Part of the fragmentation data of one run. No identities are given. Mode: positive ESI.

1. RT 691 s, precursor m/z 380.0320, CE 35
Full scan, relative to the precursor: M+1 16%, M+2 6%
311.909 100

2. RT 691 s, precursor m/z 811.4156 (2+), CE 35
737.040 100
680.364 54
788.535 28
736.421 22
1165.484 18
666.459 17
793.665 13
722.873 13
1164.489 9
737.927 9

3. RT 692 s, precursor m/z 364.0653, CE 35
152.110 100
217.146 5

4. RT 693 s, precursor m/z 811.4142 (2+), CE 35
736.771 100
680.461 57
737.518 41
788.708 24
1165.493 18
722.952 17
679.842 12
666.251 11
793.495 9
1164.566 9

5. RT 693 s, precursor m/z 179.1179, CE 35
161.018 100
133.014 70
150.990 55
147.085 50
169.953 35
156.002 26
138.075 20
137.171 19
162.122 14
121.102 9

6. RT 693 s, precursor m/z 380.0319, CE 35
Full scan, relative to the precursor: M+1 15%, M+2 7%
311.942 100

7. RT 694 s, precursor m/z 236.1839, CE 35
87.118 100
190.244 7
166.214 5

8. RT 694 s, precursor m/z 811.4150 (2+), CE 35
736.772 100
680.283 59
737.575 30
1165.562 23
666.228 18
788.353 17
793.791 15
722.739 14
681.097 12
1222.533 11

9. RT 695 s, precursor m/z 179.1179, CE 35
161.094 100
133.019 81
151.183 68
147.062 51
138.050 21
123.137 12
162.119 11
109.142 10
155.984 9
119.099 7

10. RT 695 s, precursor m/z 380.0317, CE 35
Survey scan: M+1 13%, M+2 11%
311.918 100

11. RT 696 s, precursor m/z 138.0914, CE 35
121.085 100

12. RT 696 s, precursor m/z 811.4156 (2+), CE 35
736.763 100
680.213 59
737.422 37
788.541 27
680.968 18
1165.514 18
722.738 14
793.622 12
666.196 11
1164.598 9

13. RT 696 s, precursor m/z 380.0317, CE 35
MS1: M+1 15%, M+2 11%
311.953 100

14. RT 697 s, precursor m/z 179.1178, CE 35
161.190 100
132.977 69
158.081 52
151.011 49
147.075 23
137.959 23
169.856 18
135.086 16
162.105 15
155.984 13

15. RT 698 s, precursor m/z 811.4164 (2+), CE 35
736.799 100
680.221 46
737.498 35
788.528 29
1165.563 20
722.797 17
680.978 16
666.251 14
1164.584 10
794.123 10

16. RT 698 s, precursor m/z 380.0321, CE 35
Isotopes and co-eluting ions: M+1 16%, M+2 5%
311.921 100

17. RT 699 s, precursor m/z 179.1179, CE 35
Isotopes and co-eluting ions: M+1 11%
161.136 100
133.110 78
151.116 53
137.184 28
147.088 24
171.054 19
156.110 18
138.101 16
170.045 14
162.068 13

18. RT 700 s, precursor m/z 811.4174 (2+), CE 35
736.744 100
680.375 58
737.458 36
788.505 22
1165.542 18
722.791 12
666.254 12
1222.504 10
802.124 8
1164.579 8

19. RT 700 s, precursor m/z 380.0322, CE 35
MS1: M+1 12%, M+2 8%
311.973 100

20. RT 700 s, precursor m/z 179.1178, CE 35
161.188 100
158.118 58
147.109 57
133.058 55
150.976 44
138.023 41
119.113 22
123.105 18
166.874 14
162.097 9

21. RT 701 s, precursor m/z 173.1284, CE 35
155.074 100
131.997 93
145.111 44
127.120 37
163.964 35
143.145 20
156.051 18
130.102 14
128.081 12
164.884 8

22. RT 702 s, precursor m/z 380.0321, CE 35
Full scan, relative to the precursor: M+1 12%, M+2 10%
311.914 100

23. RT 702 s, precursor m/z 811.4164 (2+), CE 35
736.777 100
680.193 54
737.482 39
788.512 23
1165.480 23
681.094 21
666.245 16
722.776 13
794.037 12
1066.510 10

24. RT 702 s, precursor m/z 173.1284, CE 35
132.069 100
155.133 79
145.127 47
127.124 28
152.178 20
131.106 14
143.044 11
156.104 9
160.980 8
141.105 7

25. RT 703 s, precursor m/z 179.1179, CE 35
161.157 100
133.127 47
151.154 38
121.097 18
147.024 18
138.050 17
156.049 17
137.098 15
119.061 11
166.868 11

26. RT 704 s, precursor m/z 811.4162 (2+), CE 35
736.941 100
680.488 42
1165.493 15
722.983 14
666.393 13
788.323 13
1164.602 9
679.801 9
1066.498 8
793.745 8

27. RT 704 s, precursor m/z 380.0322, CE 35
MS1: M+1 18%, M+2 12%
311.943 100

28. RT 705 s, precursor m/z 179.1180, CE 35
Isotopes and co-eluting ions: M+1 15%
161.076 100
133.132 62
150.980 54
147.157 45
138.076 23
169.807 17
137.105 13
134.905 13
121.138 12
119.070 11

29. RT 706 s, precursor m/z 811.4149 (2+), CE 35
736.761 100
680.224 50
737.479 41
788.541 21
1165.563 19
680.994 15
666.176 14
722.763 11
1164.667 11
728.599 8

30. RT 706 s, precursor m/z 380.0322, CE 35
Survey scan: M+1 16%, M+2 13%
311.980 100

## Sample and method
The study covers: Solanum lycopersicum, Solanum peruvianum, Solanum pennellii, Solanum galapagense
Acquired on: LTQ-FT (Thermo Fisher Scientific)
Sample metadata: organism: Solanum habrochaites; tissue: fruit; cultivar: LA1777
Project: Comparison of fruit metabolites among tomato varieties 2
